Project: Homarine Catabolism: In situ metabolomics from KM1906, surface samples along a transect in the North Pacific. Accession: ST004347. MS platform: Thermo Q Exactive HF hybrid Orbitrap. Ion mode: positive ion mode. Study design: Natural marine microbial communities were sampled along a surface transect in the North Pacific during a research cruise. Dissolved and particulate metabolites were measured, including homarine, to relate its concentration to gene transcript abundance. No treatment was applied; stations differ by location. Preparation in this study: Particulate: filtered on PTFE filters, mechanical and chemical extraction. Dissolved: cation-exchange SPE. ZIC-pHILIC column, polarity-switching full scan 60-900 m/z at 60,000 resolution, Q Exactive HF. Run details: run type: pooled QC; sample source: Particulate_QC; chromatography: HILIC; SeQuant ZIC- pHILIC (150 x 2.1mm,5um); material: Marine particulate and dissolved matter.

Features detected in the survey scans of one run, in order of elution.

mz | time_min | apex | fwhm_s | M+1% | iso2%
369.050 | 13.85 | 1.2e5 | 28 | - | -
285.005 | 13.85 | 6.9e4 | 13 | - | -
327.994 | 13.85 | 6.1e4 | 7 | - | -
244.975 | 13.85 | 5.4e4 | 20 | - | -
299.931 | 13.85 | 4.6e4 | 7 | - | -
365.958 | 13.85 | 4.3e4 | 10 | - | -
499.825 | 13.85 | 4.0e4 | 6 | - | -
340.945 | 13.86 | 9.0e4 | 19 | - | -
323.057 | 13.86 | 8.1e4 | 11 | - | -
381.971 | 13.86 | 6.7e4 | 14 | - | -
545.900 | 13.86 | 3.3e4 | 8 | - | -
411.989 | 13.88 | 5.0e4 | 13 | - | -
115.557 | 13.88 | 4.1e4 | 7 | - | -
180.073 | 13.88 | 3.9e4 | 5 | - | -
246.028 | 13.89 | 1.1e5 | 8 | - | -
281.920 | 13.89 | 7.1e4 | 13 | - | -
118.123 | 13.89 | 3.3e4 | 14 | - | -
161.970 | 13.91 | 2.3e5 | 45 | - | -
264.014 | 13.91 | 6.0e4 | 35 | - | -
74.033 | 13.91 | 5.1e4 | 8 | - | -
438.876 | 13.91 | 4.0e4 | 9 | - | -
290.269 | 13.91 | 3.7e4 | 13 | - | -
585.876 | 13.92 | 8.7e4 | 9 | - | -
251.985 | 13.92 | 4.7e4 | 13 | - | -
486.859 | 13.92 | 4.2e4 | 10 | - | -
171.138 | 13.92 | 3.5e4 | 8 | - | -
220.971 | 13.94 | 8.4e4 | 43 | - | -
471.883 | 13.94 | 3.9e4 | 4 | - | -
180.982 | 13.94 | 3.5e4 | 10 | - | -
364.962 | 13.94 | 3.5e4 | 9 | - | -
197.992 | 13.95 | 9.6e4 | 39 | - | -
201.034 | 13.95 | 5.9e4 | 30 | - | -
199.169 | 13.95 | 4.1e4 | 4 | - | -
163.968 | 13.95 | 3.2e4 | 9 | - | -
270.975 | 13.97 | 1.4e5 | 26 | - | -
815.854 | 13.97 | 1.3e5 | 19 | - | -
253.965 | 13.97 | 1.3e5 | 23 | - | -
178.997 | 13.97 | 8.9e4 | 35 | - | -
227.259 | 13.97 | 8.4e4 | 12 | - | -
91.042 | 13.97 | 6.4e4 | 13 | - | -
335.964 | 13.97 | 6.3e4 | 36 | - | -
700.905 | 13.97 | 6.0e4 | 16 | - | -
181.979 | 13.97 | 5.4e4 | 9 | - | -
160.023 | 13.97 | 5.1e4 | 20 | - | -
712.892 | 13.97 | 4.8e4 | 8 | - | -
116.002 | 13.98 | 2.4e5 | 99 | - | -
134.027 | 13.98 | 1.6e5 | 5 | - | -
551.873 | 13.98 | 1.4e5 | 23 | - | -
213.098 | 13.98 | 1.1e5 | 48 | - | -
436.879 | 13.98 | 1.0e5 | 39 | - | -
261.005 | 13.98 | 8.7e4 | 38 | - | -
593.503 | 13.98 | 8.6e4 | 11 | - | -
83.536 | 13.98 | 8.5e4 | 24 | - | -
99.532 | 13.98 | 7.2e4 | 24 | - | -
77.039 | 13.98 | 5.4e4 | 15 | - | -
355.888 | 13.98 | 4.5e4 | 17 | - | -
600.890 | 13.98 | 4.0e4 | 5 | - | -
135.032 | 14.00 | 2.2e5 | 23 | - | -
220.024 | 14.00 | 1.4e5 | 38 | - | -
563.893 | 14.00 | 1.3e5 | 25 | - | -
685.828 | 14.00 | 1.1e5 | 19 | - | -
269.926 | 14.00 | 1.0e5 | 22 | - | -
472.879 | 14.00 | 9.3e4 | 36 | - | -
416.080 | 14.00 | 8.0e4 | 38 | - | -
336.001 | 14.00 | 7.7e4 | 6 | - | -
398.911 | 14.00 | 6.9e4 | 15 | - | -
409.932 | 14.00 | 6.7e4 | 27 | - | -
510.847 | 14.01 | 2.2e5 | 29 | - | -
678.887 | 14.01 | 2.0e5 | 22 | - | -
760.451 | 14.01 | 1.4e5 | 13 | - | -
295.988 | 14.01 | 1.3e5 | 26 | - | -
711.992 | 14.01 | 1.2e5 | 13 | - | -
699.808 | 14.01 | 1.2e5 | 21 | - | -
130.159 | 14.01 | 1.2e5 | 19 | - | -
354.925 | 14.01 | 1.2e5 | 22 | - | -
251.916 | 14.01 | 8.6e4 | 25 | - | -
253.949 | 14.01 | 8.3e4 | 20 | - | -
800.821 | 14.01 | 7.2e4 | 21 | - | -
581.866 | 14.01 | 7.0e4 | 8 | - | -
824.490 | 14.01 | 6.9e4 | 14 | - | -
60.067 | 14.01 | 6.9e4 | 22 | - | -
95.048 | 14.01 | 5.5e4 | 33 | - | -
84.045 | 14.01 | 5.4e4 | 5 | - | -
249.027 | 14.01 | 5.4e4 | 21 | - | -
343.296 | 14.01 | 3.9e4 | 16 | - | -
74.531 | 14.01 | 3.8e4 | 12 | - | -
120.056 | 14.01 | 2.9e4 | 5 | - | -
364.014 | 14.03 | 2.1e5 | 17 | - | -
644.459 | 14.03 | 1.2e5 | 15 | - | -
136.062 | 14.03 | 1.1e5 | 43 | - | -
95.546 | 14.03 | 1.0e5 | 14 | - | -
482.903 | 14.03 | 8.3e4 | 22 | - | -
512.898 | 14.03 | 7.7e4 | 27 | - | -
94.544 | 14.03 | 7.7e4 | 31 | - | -
202.180 | 14.03 | 7.3e4 | 24 | - | -
235.938 | 14.03 | 6.2e4 | 32 | - | -
97.040 | 14.03 | 5.6e4 | 13 | - | -
692.969 | 14.03 | 5.3e4 | 13 | - | -
104.050 | 14.03 | 4.8e4 | 16 | - | -
881.488 | 14.03 | 4.6e4 | 7 | - | -
